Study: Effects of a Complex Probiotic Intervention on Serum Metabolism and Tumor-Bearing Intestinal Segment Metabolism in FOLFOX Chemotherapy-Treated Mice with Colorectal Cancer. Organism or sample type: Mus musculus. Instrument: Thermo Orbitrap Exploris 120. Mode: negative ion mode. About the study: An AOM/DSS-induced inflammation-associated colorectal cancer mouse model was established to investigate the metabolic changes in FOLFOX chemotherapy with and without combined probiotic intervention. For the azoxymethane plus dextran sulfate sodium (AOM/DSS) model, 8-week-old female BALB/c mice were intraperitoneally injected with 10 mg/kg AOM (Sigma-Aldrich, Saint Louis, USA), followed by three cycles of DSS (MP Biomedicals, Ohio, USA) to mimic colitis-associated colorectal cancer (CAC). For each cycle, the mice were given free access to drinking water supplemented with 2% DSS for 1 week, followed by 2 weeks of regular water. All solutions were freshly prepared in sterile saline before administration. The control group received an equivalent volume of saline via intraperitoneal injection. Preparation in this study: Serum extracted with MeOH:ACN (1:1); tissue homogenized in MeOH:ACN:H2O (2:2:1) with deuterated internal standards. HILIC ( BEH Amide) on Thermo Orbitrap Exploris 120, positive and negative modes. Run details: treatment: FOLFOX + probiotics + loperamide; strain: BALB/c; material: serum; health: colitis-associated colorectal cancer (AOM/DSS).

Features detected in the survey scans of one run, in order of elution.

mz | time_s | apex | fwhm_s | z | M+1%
392.922 | 250 | 1.4e5 | 3 | - | -
372.071 | 250 | 1.2e5 | 4 | - | -
470.900 | 250 | 1.2e5 | 2 | - | -
308.854 | 250 | 1.2e5 | 4 | - | -
238.869 | 250 | 1.2e5 | 3 | - | -
237.870 | 250 | 1.1e5 | 3 | - | -
298.915 | 250 | 1.1e5 | 2 | - | -
234.871 | 250 | 1.0e5 | 4 | - | -
426.878 | 250 | 9.9e4 | 5 | - | -
200.944 | 250 | 9.4e4 | 8 | - | -
314.946 | 250 | 8.2e4 | 2 | - | -
208.937 | 250 | 7.4e4 | 4 | - | -
392.834 | 250 | 7.4e4 | 4 | - | -
391.926 | 250 | 7.3e4 | 2 | - | -
283.067 | 250 | 7.3e4 | 3 | - | -
116.983 | 250 | 7.1e4 | 5 | - | -
239.871 | 250 | 5.8e4 | 3 | - | -
395.063 | 250 | 5.7e4 | 11 | - | -
181.937 | 250 | 5.5e4 | 9 | - | -
242.872 | 250 | 5.4e4 | 3 | - | -
82.954 | 250 | 5.1e4 | 3 | - | -
342.875 | 250 | 5.0e4 | 4 | - | -
350.898 | 250 | 4.8e4 | 5 | - | -
171.910 | 250 | 4.7e4 | 12 | - | -
418.777 | 250 | 4.5e4 | 3 | - | -
313.949 | 250 | 3.6e4 | 3 | - | -
402.803 | 250 | 3.3e4 | 3 | - | -
233.077 | 250 | 2.8e4 | 4 | - | -
133.014 | 251 | 1.8e6 | 16 | 1 | 5
287.952 | 251 | 1.7e6 | 4 | - | -
88.988 | 251 | 1.6e6 | 5 | 1 | 2
366.926 | 251 | 1.4e6 | 3 | 1 | 17
210.972 | 251 | 8.4e5 | 35 | - | -
289.948 | 251 | 8.3e5 | 4 | 1 | 11
330.996 | 251 | 7.2e5 | 4 | 1 | 14
272.882 | 251 | 5.6e5 | 4 | - | -
290.945 | 251 | 4.3e5 | 4 | - | -
198.953 | 251 | 3.6e5 | 4 | - | -
365.930 | 251 | 3.4e5 | 3 | - | -
282.975 | 251 | 3.3e5 | 9 | - | -
314.964 | 251 | 3.3e5 | 3 | 1 | 12
209.975 | 251 | 2.0e5 | 36 | - | -
329.999 | 251 | 2.0e5 | 4 | - | -
444.903 | 251 | 1.8e5 | 4 | 1 | 25
390.832 | 251 | 1.7e5 | 3 | - | -
372.970 | 251 | 1.6e5 | 3 | - | -
408.973 | 251 | 1.6e5 | 4 | 1 | 25
347.919 | 251 | 1.5e5 | 3 | - | -
388.831 | 251 | 1.4e5 | 3 | - | -
235.008 | 251 | 1.3e5 | 4 | - | -
236.987 | 251 | 1.3e5 | 4 | - | -
115.003 | 251 | 1.3e5 | 13 | - | -
220.939 | 251 | 1.2e5 | 5 | - | -
273.882 | 251 | 1.2e5 | 4 | - | -
192.961 | 251 | 1.2e5 | 3 | - | -
387.832 | 251 | 1.1e5 | 3 | - | -
132.030 | 251 | 1.1e5 | 8 | - | -
197.957 | 251 | 1.0e5 | 3 | - | -
384.833 | 251 | 9.8e4 | 3 | - | -
276.847 | 251 | 8.8e4 | 4 | - | -
313.968 | 251 | 8.4e4 | 2 | - | -
282.948 | 251 | 8.3e4 | 8 | - | -
294.992 | 251 | 8.2e4 | 3 | - | -
389.832 | 251 | 8.0e4 | 3 | - | -
311.989 | 251 | 6.3e4 | 3 | - | -
390.962 | 251 | 6.2e4 | 3 | - | -
443.907 | 251 | 5.8e4 | 2 | - | -
216.964 | 251 | 5.6e4 | 3 | - | -
236.870 | 251 | 5.3e4 | 7 | - | -
360.952 | 251 | 4.5e4 | 3 | - | -
407.977 | 251 | 4.5e4 | 2 | - | -
166.014 | 251 | 4.4e4 | 13 | - | -
211.971 | 251 | 4.4e4 | 15 | - | -
333.058 | 251 | 4.4e4 | 3 | - | -
283.974 | 251 | 4.2e4 | 5 | - | -
138.987 | 251 | 3.6e4 | 36 | - | -
296.085 | 251 | 3.5e4 | 5 | - | -
416.034 | 251 | 3.2e4 | 3 | - | -
192.023 | 251 | 2.9e4 | 3 | - | -
216.919 | 251 | 2.7e4 | 6 | - | -
212.969 | 251 | 2.6e4 | 15 | - | -
321.063 | 251 | 2.6e4 | 4 | - | -
100.933 | 251 | 2.4e4 | 4 | - | -
486.949 | 251 | 2.3e4 | 3 | - | -
191.965 | 251 | 2.3e4 | 4 | - | -
284.971 | 251 | 2.3e4 | 3 | - | -
255.239 | 251 | 2.2e4 | 14 | - | -
176.895 | 251 | 2.2e4 | 5 | - | -
281.978 | 252 | 9.2e4 | 9 | - | -
261.001 | 252 | 5.4e4 | 4 | - | -
364.950 | 252 | 2.8e4 | 6 | - | -
225.007 | 252 | 3.2e5 | 3 | - | -
262.953 | 252 | 2.4e5 | 10 | - | -
200.965 | 252 | 1.1e5 | 13 | - | -
340.930 | 252 | 9.6e4 | 13 | - | -
110.970 | 252 | 4.9e4 | 12 | - | -
243.895 | 252 | 3.5e4 | 9 | - | -
263.952 | 252 | 2.3e4 | 7 | - | -
129.019 | 253 | 2.0e6 | 5 | 1 | 6
85.029 | 253 | 2.7e5 | 6 | - | -
88.988 | 254 | 9.0e5 | 11 | - | -
212.980 | 254 | 5.0e5 | 3 | - | -
303.083 | 254 | 4.3e5 | 2 | - | -
285.072 | 254 | 2.7e5 | 2 | - | -
171.006 | 254 | 1.6e5 | 10 | - | -
274.989 | 254 | 2.5e4 | 10 | - | -
187.024 | 254 | 2.4e4 | 8 | - | -
141.017 | 255 | 8.9e5 | 7 | - | -
686.786 | 255 | 7.2e4 | 2 | 2 | 51
335.042 | 255 | 4.0e4 | 3 | - | -
138.980 | 255 | 2.2e4 | 12 | - | -
173.965 | 256 | 1.1e5 | 35 | - | -
210.991 | 256 | 7.3e4 | 3 | - | -
230.039 | 256 | 2.6e4 | 32 | - | -
189.040 | 256 | 3.1e4 | 4 | - | -
329.029 | 256 | 2.5e4 | 3 | - | -
289.067 | 256 | 2.5e4 | 3 | - | -
229.010 | 258 | 2.8e4 | 2 | - | -
175.024 | 259 | 5.1e5 | 5 | 1 | 6
595.770 | 259 | 1.0e5 | 6 | 2 | 78
157.014 | 259 | 6.8e4 | 3 | - | -
538.215 | 259 | 2.3e4 | 3 | - | -
274.975 | 260 | 2.9e4 | 35 | - | -
181.009 | 261 | 2.6e4 | 36 | - | -
192.972 | 261 | 2.3e4 | 32 | - | -
794.823 | 264 | 3.4e5 | 4 | 2 | 79
616.192 | 264 | 3.9e4 | 3 | 2 | 54
805.815 | 264 | 3.4e4 | 2 | 2 | 67
529.547 | 264 | 2.5e4 | 2 | - | -
387.025 | 264 | 2.4e4 | 37 | - | -
575.749 | 265 | 4.2e4 | 5 | 2 | 69
673.280 | 266 | 7.5e4 | 4 | 2 | 84
710.814 | 267 | 2.5e5 | 5 | 2 | 79
158.993 | 267 | 1.4e5 | 17 | - | -
695.791 | 267 | 2.6e4 | 4 | - | -
660.291 | 268 | 1.1e5 | 5 | 2 | 67
344.957 | 269 | 2.5e4 | 38 | - | -
494.682 | 270 | 5.7e4 | 6 | 2 | 35
688.286 | 270 | 2.3e4 | 3 | 2 | 65
781.317 | 271 | 1.0e6 | 4 | 2 | 81
520.542 | 271 | 8.4e4 | 4 | 3 | 62
86.813 | 271 | 3.8e4 | 3 | - | -
792.308 | 272 | 8.4e4 | 3 | 2 | 111
817.844 | 272 | 3.1e4 | 5 | 2 | 77
345.015 | 272 | 2.3e4 | 30 | - | -
803.829 | 273 | 2.7e5 | 3 | - | -
696.783 | 273 | 5.0e4 | 2 | - | -
105.989 | 273 | 2.8e4 | 12 | - | -
246.981 | 273 | 2.6e4 | 29 | - | -
89.024 | 274 | 1.0e6 | 44 | 1 | 4
141.016 | 274 | 1.0e6 | 17 | - | -
829.842 | 274 | 3.5e5 | 5 | 2 | 88
545.565 | 274 | 2.9e5 | 4 | 3 | 74
174.988 | 274 | 2.2e5 | 13 | 1 | 6
90.984 | 274 | 1.6e5 | 4 | - | -
840.832 | 274 | 1.4e5 | 5 | 2 | 76
196.994 | 274 | 1.3e5 | 57 | - | -
837.828 | 274 | 1.3e5 | 5 | 2 | 83
115.003 | 274 | 1.2e5 | 19 | - | -
145.014 | 274 | 1.1e5 | 26 | - | -
73.029 | 274 | 9.5e4 | 44 | - | -
789.829 | 274 | 7.8e4 | 3 | - | -
161.009 | 274 | 5.3e4 | 14 | - | -
859.810 | 274 | 5.0e4 | 4 | 2 | 99
102.056 | 274 | 4.7e4 | 45 | - | -
98.024 | 274 | 4.1e4 | 44 | - | -
115.040 | 274 | 3.8e4 | 44 | - | -
142.051 | 274 | 3.7e4 | 53 | - | -
122.024 | 274 | 3.3e4 | 15 | - | -
149.046 | 274 | 3.2e4 | 49 | - | -
889.818 | 274 | 3.0e4 | 6 | 2 | 88
112.040 | 274 | 2.9e4 | 27 | - | -
305.022 | 274 | 2.9e4 | 42 | - | -
119.035 | 274 | 2.8e4 | 29 | - | -
99.008 | 274 | 2.7e4 | 46 | - | -
75.008 | 274 | 2.6e4 | 10 | - | -
202.026 | 274 | 2.4e4 | 26 | - | -
801.296 | 274 | 2.4e4 | 4 | - | -
177.040 | 274 | 2.4e4 | 23 | - | -
170.991 | 274 | 2.3e4 | 39 | - | -
88.988 | 274 | 1.2e6 | 5 | - | -
768.327 | 274 | 8.4e5 | 5 | 2 | 79
101.024 | 274 | 6.6e5 | 12 | 1 | 5
117.019 | 274 | 1.6e5 | 15 | - | -
91.040 | 274 | 1.2e5 | 4 | - | -
195.050 | 274 | 1.1e5 | 42 | - | -
787.316 | 274 | 1.0e5 | 6 | 2 | 78
848.819 | 274 | 8.0e4 | 4 | 2 | 115
779.318 | 274 | 6.5e4 | 4 | 2 | 77
511.883 | 274 | 6.3e4 | 4 | 3 | 53
851.823 | 274 | 5.4e4 | 4 | 2 | 69
91.095 | 274 | 5.3e4 | 4 | - | -
867.838 | 274 | 4.4e4 | 4 | - | -
283.974 | 274 | 4.2e4 | 14 | - | -
87.008 | 274 | 4.0e4 | 40 | - | -
90.009 | 274 | 3.5e4 | 12 | - | -
868.411 | 274 | 3.3e4 | 3 | - | -
85.370 | 274 | 3.2e4 | 4 | - | -
878.829 | 274 | 2.9e4 | 5 | 2 | 75
85.426 | 274 | 2.3e4 | 4 | - | -
